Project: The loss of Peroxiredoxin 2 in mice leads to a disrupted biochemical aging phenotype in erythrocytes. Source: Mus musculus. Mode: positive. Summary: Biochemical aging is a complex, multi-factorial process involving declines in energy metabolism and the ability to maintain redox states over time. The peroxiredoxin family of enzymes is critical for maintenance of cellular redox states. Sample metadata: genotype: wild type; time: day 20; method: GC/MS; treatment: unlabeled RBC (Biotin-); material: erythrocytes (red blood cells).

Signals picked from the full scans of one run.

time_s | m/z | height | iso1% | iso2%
868 | 131.0 | 8.7e4 | - | -
868 | 163.1 | 7.6e4 | - | -
868 | 210.1 | 7.0e4 | - | -
868 | 222.1 | 6.3e4 | - | -
868 | 430.3 | 8.3e4 | - | -
868 | 196.9 | 7.3e4 | - | -
868 | 295.2 | 6.5e4 | - | -
868 | 121.0 | 6.4e4 | - | -
869 | 268.2 | 7.3e4 | - | -
869 | 192.2 | 1.2e5 | - | -
869 | 489.1 | 7.2e4 | - | -
869 | 294.8 | 7.7e4 | - | -
869 | 339.0 | 6.1e4 | - | -
870 | 429.8 | 8.7e4 | - | -
870 | 176.9 | 7.4e4 | - | -
870 | 339.6 | 7.2e4 | - | -
870 | 340.2 | 7.3e4 | - | -
870 | 129.3 | 6.5e4 | - | -
870 | 429.1 | 1.4e5 | - | -
870 | 269.1 | 8.3e4 | - | -
870 | 97.4 | 6.6e4 | - | -
870 | 416.2 | 6.4e4 | - | -
870 | 57.2 | 6.3e4 | - | -
870 | 72.2 | 2.2e5 | - | -
871 | 415.9 | 6.5e4 | - | -
871 | 145.1 | 6.9e4 | - | -
871 | 325.0 | 1.4e5 | - | -
871 | 299.2 | 9.3e4 | 33 | -
871 | 210.1 | 6.3e4 | - | -
872 | 72.0 | 1.1e5 | - | -
872 | 249.1 | 1.0e5 | - | -
872 | 205.6 | 1.6e5 | - | -
872 | 116.9 | 8.1e4 | - | -
872 | 489.2 | 6.8e4 | - | -
873 | 146.5 | 1.5e5 | - | -
873 | 279.2 | 6.9e4 | - | -
873 | 265.0 | 1.3e5 | - | -
873 | 206.3 | 2.2e5 | - | -
873 | 59.1 | 9.9e4 | - | -
873 | 204.0 | 6.7e4 | - | -
873 | 280.3 | 9.7e4 | - | -
873 | 222.3 | 7.8e4 | - | -
873 | 96.9 | 6.6e4 | - | -
873 | 71.3 | 6.0e4 | - | -
874 | 89.0 | 1.1e5 | - | -
874 | 356.2 | 9.9e4 | - | -
874 | 131.3 | 6.3e4 | - | -
874 | 342.6 | 8.4e4 | - | -
874 | 253.0 | 8.2e4 | 30 | 29
874 | 299.3 | 6.6e4 | - | -
874 | 343.0 | 1.0e5 | - | -
874 | 177.0 | 9.0e4 | - | -
875 | 278.1 | 6.6e4 | - | -
875 | 324.4 | 6.1e4 | - | -
875 | 354.8 | 1.1e5 | - | -
875 | 97.1 | 7.1e4 | - | -
875 | 95.2 | 6.4e4 | - | -
876 | 131.1 | 8.5e4 | - | -
876 | 93.1 | 6.3e4 | - | -
876 | 251.1 | 9.9e4 | - | -
876 | 253.3 | 7.2e4 | - | -
876 | 165.1 | 6.5e4 | - | -
876 | 205.4 | 1.7e5 | - | -
876 | 163.1 | 7.3e4 | - | -
876 | 91.1 | 6.7e4 | - | -
876 | 145.0 | 7.2e4 | - | -
877 | 206.0 | 1.9e5 | - | -
877 | 117.1 | 9.3e4 | - | -
877 | 357.2 | 6.0e4 | - | -
877 | 145.9 | 8.1e4 | - | -
877 | 428.8 | 1.2e5 | - | -
877 | 326.1 | 7.1e4 | - | -
877 | 299.3 | 1.1e5 | - | -
877 | 179.2 | 8.6e4 | - | -
877 | 190.3 | 7.3e4 | - | -
878 | 324.8 | 1.3e5 | - | -
878 | 266.2 | 8.3e4 | - | -
878 | 134.8 | 7.0e4 | - | -
878 | 328.0 | 7.5e4 | - | -
878 | 176.6 | 7.4e4 | - | -
878 | 219.1 | 6.4e4 | - | -
879 | 252.9 | 7.7e4 | - | -
879 | 179.2 | 7.7e4 | - | -
879 | 121.0 | 6.6e4 | - | -
879 | 119.0 | 1.7e5 | - | -
879 | 105.0 | 1.5e5 | - | -
879 | 134.1 | 1.4e5 | - | -
879 | 135.1 | 1.4e5 | - | -
879 | 415.1 | 9.0e4 | - | -
879 | 77.1 | 8.9e4 | - | -
879 | 129.2 | 8.1e4 | - | -
879 | 205.0 | 1.8e5 | - | -
880 | 204.4 | 9.9e4 | - | -
880 | 249.3 | 9.5e4 | - | -
880 | 401.1 | 6.3e4 | - | -
880 | 399.0 | 7.2e4 | - | -
881 | 204.8 | 9.7e4 | - | -
881 | 279.9 | 9.4e4 | - | -
881 | 278.9 | 8.0e4 | - | -
882 | 280.3 | 1.7e5 | - | -
882 | 325.0 | 1.4e5 | - | -
882 | 356.8 | 1.1e5 | - | -
883 | 343.2 | 2.5e5 | 37 | -
883 | 210.1 | 1.1e5 | - | -
883 | 244.4 | 1.1e5 | - | -
883 | 100.3 | 8.1e4 | - | -
883 | 295.0 | 7.5e4 | - | -
883 | 268.3 | 7.4e4 | - | -
883 | 61.9 | 6.4e4 | - | -
883 | 265.9 | 6.2e4 | - | -
883 | 357.4 | 2.4e5 | - | -
883 | 448.9 | 1.4e5 | - | -
883 | 344.0 | 9.6e4 | - | -
883 | 264.2 | 7.4e4 | - | -
883 | 462.1 | 7.1e4 | - | -
883 | 463.7 | 6.2e4 | - | -
883 | 84.1 | 2.6e5 | - | -
883 | 140.2 | 2.1e5 | - | -
883 | 114.1 | 1.8e5 | - | -
883 | 356.2 | 1.5e5 | - | -
883 | 100.0 | 1.3e5 | - | -
883 | 316.3 | 1.1e5 | - | -
883 | 322.6 | 7.2e4 | - | -
883 | 54.2 | 2.8e5 | - | -
883 | 234.3 | 2.4e5 | - | -
883 | 323.9 | 2.1e5 | - | -
883 | 226.9 | 2.0e5 | - | -
883 | 184.6 | 2.0e5 | - | -
883 | 300.4 | 1.7e5 | - | -
883 | 364.1 | 1.6e5 | - | -
883 | 365.9 | 1.4e5 | - | -
883 | 297.4 | 1.4e5 | - | -
883 | 230.2 | 1.4e5 | - | -
883 | 430.2 | 1.3e5 | - | -
883 | 285.3 | 1.1e5 | - | -
883 | 461.1 | 1.0e5 | - | -
883 | 236.2 | 1.0e5 | - | -
883 | 87.0 | 9.9e4 | - | -
883 | 289.4 | 7.0e4 | - | -
883 | 416.2 | 6.2e4 | 32 | -
884 | 61.1 | 2.9e5 | - | -
884 | 89.1 | 2.7e5 | - | -
884 | 456.7 | 2.6e5 | - | -
884 | 182.2 | 2.6e5 | - | -
884 | 211.3 | 2.6e5 | - | -
884 | 170.3 | 2.6e5 | - | -
884 | 180.2 | 2.5e5 | - | -
884 | 314.3 | 2.5e5 | - | -
884 | 299.2 | 2.4e5 | - | -
884 | 168.2 | 2.3e5 | - | -
884 | 313.3 | 2.3e5 | - | -
884 | 194.2 | 2.3e5 | - | -
884 | 342.1 | 2.2e5 | - | -
884 | 311.3 | 2.1e5 | - | -
884 | 324.5 | 2.1e5 | - | -
884 | 253.2 | 2.0e5 | - | -
884 | 351.4 | 2.0e5 | - | -
884 | 235.3 | 1.9e5 | - | -
884 | 258.3 | 1.9e5 | - | -
884 | 323.2 | 1.8e5 | - | -
884 | 65.1 | 1.7e5 | - | -
884 | 102.2 | 1.6e5 | - | -
884 | 226.2 | 1.6e5 | - | -
884 | 287.2 | 1.5e5 | - | -
884 | 243.3 | 1.5e5 | - | -
884 | 271.1 | 1.4e5 | - | -
884 | 441.3 | 1.4e5 | - | -
884 | 363.3 | 1.3e5 | - | -
884 | 315.5 | 1.3e5 | - | -
884 | 455.9 | 1.3e5 | - | -
884 | 272.3 | 1.3e5 | - | -
884 | 239.1 | 1.3e5 | - | -
884 | 60.1 | 1.3e5 | - | -
884 | 284.4 | 1.2e5 | - | -
884 | 345.0 | 1.2e5 | - | -
884 | 298.1 | 1.2e5 | - | -
884 | 358.8 | 1.2e5 | - | -
884 | 88.1 | 1.1e5 | - | -
884 | 269.2 | 1.1e5 | - | -
884 | 251.1 | 1.1e5 | - | -
884 | 225.2 | 1.1e5 | - | -
884 | 415.3 | 1.1e5 | - | -
884 | 350.6 | 1.0e5 | - | -
884 | 349.7 | 1.0e5 | - | -
884 | 250.2 | 9.4e4 | - | -
884 | 442.3 | 9.3e4 | - | -
884 | 345.9 | 9.1e4 | - | -
884 | 53.9 | 7.9e4 | - | -
884 | 224.4 | 7.7e4 | - | -
884 | 223.1 | 7.5e4 | - | -
884 | 425.5 | 7.5e4 | - | -
884 | 452.3 | 7.4e4 | - | -
884 | 349.0 | 7.4e4 | - | -
884 | 288.4 | 7.3e4 | - | -
884 | 286.3 | 7.0e4 | - | -
884 | 296.3 | 6.7e4 | - | -
884 | 431.1 | 6.2e4 | - | -
884 | 212.0 | 1.5e5 | - | -
884 | 252.1 | 1.2e5 | - | -
884 | 240.4 | 1.1e5 | - | -
